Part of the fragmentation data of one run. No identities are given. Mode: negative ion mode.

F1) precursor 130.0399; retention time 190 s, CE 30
ProductMz:
130.040 103.124 89.013 85.106
int:
100 7 36 9

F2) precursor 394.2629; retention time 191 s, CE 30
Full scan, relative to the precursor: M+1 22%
ProductMz:
326.991 235.790 219.145 152.094
int:
51 48 100 62

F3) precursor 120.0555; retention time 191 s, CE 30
ProductMz:
120.056 86.358
int:
100 5

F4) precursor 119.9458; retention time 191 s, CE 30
ProductMz:
113.048 92.119
int:
97 100

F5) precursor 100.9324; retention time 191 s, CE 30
ProductMz:
100.932 99.925
int:
100 77

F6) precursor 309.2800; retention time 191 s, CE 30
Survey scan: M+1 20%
ProductMz:
309.280 77.318
int:
100 1

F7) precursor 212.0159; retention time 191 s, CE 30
ProductMz:
156.012 148.112 146.097 141.000 136.043 92.049
int:
20 100 41 26 20 27

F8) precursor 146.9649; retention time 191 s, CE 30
ProductMz:
136.503 94.598 82.989 78.532 75.529
int:
93 98 96 93 100

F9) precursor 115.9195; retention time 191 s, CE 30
ProductMz:
115.920 99.924 89.013
int:
100 19 63

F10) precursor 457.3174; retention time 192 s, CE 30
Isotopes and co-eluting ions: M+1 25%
ProductMz:
220.286 220.265 186.925 185.015 128.625
int:
100 75 56 53 57

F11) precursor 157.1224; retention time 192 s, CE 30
ProductMz:
157.122 130.040 116.024 114.933 113.925 98.938
int:
75 3 3 6 100 31

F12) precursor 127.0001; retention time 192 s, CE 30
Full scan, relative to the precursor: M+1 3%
ProductMz:
90.785
int:
100

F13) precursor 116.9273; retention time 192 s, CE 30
ProductMz:
116.927 99.925 90.008
int:
100 24 2

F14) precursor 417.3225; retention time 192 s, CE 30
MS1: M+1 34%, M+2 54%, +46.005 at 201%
ProductMz:
212.074 169.995 119.932 72.038
int:
98 100 86 90

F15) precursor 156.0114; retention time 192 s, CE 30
ProductMz:
156.011 129.045 92.049 90.008 78.972 77.035
int:
100 5 39 1 2 1

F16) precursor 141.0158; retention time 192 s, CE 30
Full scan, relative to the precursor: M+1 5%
ProductMz:
141.019 114.009
int:
100 27

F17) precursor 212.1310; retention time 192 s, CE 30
ProductMz:
156.011 148.112 146.097 141.000 136.043 92.049
int:
19 100 44 32 23 28

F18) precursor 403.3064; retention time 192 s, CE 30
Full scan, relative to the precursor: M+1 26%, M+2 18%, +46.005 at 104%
ProductMz:
331.267 217.573 172.443
int:
43 100 24

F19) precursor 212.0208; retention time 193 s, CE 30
ProductMz:
156.012 148.112 146.097 141.000 136.043 134.027 92.049
int:
20 100 46 33 22 6 31

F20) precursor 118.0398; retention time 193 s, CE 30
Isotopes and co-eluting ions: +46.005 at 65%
ProductMz:
118.039 100.925 91.029
int:
100 33 47

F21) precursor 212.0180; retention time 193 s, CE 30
ProductMz:
156.011 148.112 146.096 141.000 136.043 92.049
int:
20 100 45 29 23 27

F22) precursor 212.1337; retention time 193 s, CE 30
ProductMz:
156.011 148.112 146.096 141.000 136.043 92.049
int:
19 100 44 26 19 27

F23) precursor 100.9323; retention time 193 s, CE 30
ProductMz:
100.932 99.925
int:
100 89

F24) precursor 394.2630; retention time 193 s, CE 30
ProductMz:
268.904 217.967 217.945 148.881 110.072
int:
44 87 100 49 44

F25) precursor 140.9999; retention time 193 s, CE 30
ProductMz:
114.008 104.592 97.721
int:
100 77 78

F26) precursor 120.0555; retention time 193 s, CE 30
ProductMz:
120.056 103.866
int:
100 5

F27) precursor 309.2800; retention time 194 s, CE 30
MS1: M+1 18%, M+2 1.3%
ProductMz:
309.280 77.318
int:
100 1

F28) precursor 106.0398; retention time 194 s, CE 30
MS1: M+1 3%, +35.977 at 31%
ProductMz:
106.040 102.867
int:
100 3

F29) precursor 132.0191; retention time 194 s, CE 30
ProductMz:
124.082 92.099 91.029 77.013
int:
20 24 87 100

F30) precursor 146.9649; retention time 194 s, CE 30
ProductMz:
140.677 136.255 112.747 99.423 98.122
int:
97 94 97 83 100

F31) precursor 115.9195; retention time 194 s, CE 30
ProductMz:
115.919 99.925 89.013
int:
100 19 54

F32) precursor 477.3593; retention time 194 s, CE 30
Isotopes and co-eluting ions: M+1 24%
ProductMz:
403.888 372.215 228.797 217.928 213.089 169.144 114.061 97.968
int:
49 51 44 100 46 48 56 52

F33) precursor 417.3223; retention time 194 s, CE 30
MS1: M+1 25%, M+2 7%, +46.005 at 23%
ProductMz:
317.674 237.059 218.720 115.467 99.397 90.145
int:
58 52 100 50 46 49

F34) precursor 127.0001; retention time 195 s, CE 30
ProductMz:
123.048 121.060 108.917 105.908 101.056 100.881 97.100 97.092 88.059 87.064 83.049 82.915 76.959 75.944 73.013 71.057
int:
73 70 75 79 87 85 88 73 86 78 100 77 79 74 86 84

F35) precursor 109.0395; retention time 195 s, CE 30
ProductMz:
109.039 82.028 80.687 78.079
int:
100 15 12 13

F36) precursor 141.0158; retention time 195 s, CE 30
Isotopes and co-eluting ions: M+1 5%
ProductMz:
141.020 135.084 132.645 70.418
int:
100 45 45 47

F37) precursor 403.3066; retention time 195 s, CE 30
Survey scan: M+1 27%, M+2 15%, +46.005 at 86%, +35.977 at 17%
ProductMz:
403.310 396.429 369.119 331.267 295.021 269.227 252.913 219.164 116.971
int:
100 10 10 15 10 9 10 30 11

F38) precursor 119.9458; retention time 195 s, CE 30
ProductMz:
111.805 73.163
int:
95 100

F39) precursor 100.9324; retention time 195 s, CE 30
ProductMz:
100.932 88.912
int:
100 1

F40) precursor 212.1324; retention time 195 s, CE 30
ProductMz:
156.012 148.112 146.097 141.000 136.043 92.049
int:
23 100 45 31 22 28

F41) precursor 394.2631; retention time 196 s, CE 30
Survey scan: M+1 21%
ProductMz:
377.956 308.262 150.917 149.822
int:
93 96 100 99

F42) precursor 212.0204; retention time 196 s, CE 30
ProductMz:
156.011 148.112 146.097 141.000 136.043 134.027 92.049
int:
22 100 49 30 21 5 30

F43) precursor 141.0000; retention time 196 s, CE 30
ProductMz:
113.454 108.512 86.839 76.001
int:
88 95 100 81

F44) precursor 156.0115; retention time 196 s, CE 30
ProductMz:
156.012 129.045 92.049 79.980
int:
100 2 42 2

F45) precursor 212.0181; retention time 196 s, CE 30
ProductMz:
156.012 148.112 146.096 141.000 136.043 92.049
int:
20 100 47 30 21 29

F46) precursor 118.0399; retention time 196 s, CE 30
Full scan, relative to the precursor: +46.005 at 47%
ProductMz:
118.040 100.925 91.029
int:
100 55 66

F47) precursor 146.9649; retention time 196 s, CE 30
ProductMz:
108.175 85.540 83.746
int:
100 89 94

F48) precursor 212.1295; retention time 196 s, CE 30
ProductMz:
156.011 148.112 146.096 141.000 136.043 134.027 92.049
int:
16 100 43 31 21 6 27

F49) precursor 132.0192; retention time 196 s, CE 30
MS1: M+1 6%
ProductMz:
91.029 84.906 77.013
int:
80 50 100

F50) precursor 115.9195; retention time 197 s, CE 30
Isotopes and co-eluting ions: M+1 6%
ProductMz:
115.919 99.925 89.013
int:
100 17 59

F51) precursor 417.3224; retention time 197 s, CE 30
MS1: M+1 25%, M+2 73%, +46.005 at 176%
ProductMz:
275.770 224.738 154.424 83.162
int:
82 100 78 89

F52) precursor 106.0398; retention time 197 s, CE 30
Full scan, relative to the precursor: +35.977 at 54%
ProductMz:
106.040 90.009
int:
100 4

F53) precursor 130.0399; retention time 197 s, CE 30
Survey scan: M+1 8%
ProductMz:
130.040 89.013
int:
100 23

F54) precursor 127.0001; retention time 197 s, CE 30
ProductMz:
115.632 84.340
int:
100 96

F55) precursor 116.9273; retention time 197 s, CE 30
ProductMz:
116.927 99.925 90.008
int:
100 19 1

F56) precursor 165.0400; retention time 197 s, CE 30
ProductMz:
165.040 149.009 74.990
int:
30 100 3

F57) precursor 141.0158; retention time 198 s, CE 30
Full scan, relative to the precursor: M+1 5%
ProductMz:
141.019 131.063 130.763 122.463 119.205 79.504 72.741 70.669 70.586
int:
100 25 25 27 25 25 34 26 22

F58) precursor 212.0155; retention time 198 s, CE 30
ProductMz:
156.012 148.112 146.097 141.000 136.043 92.049
int:
20 100 48 28 20 30

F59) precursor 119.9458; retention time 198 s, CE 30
ProductMz:
110.167 83.343 75.690 71.169
int:
100 86 86 95

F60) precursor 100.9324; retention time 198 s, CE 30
ProductMz:
100.932 99.925
int:
100 71

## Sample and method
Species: Homo sapiens
Acquired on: Thermo Q Exactive HF hybrid Orbitrap
Mass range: lowmz
Time: 6 days
Material: iPSC-derived cardiomyocytes
Genotype: HADHA knockout
Method: reversed phase C18, negative mode
Treatment: fatty acid supplementation
Study: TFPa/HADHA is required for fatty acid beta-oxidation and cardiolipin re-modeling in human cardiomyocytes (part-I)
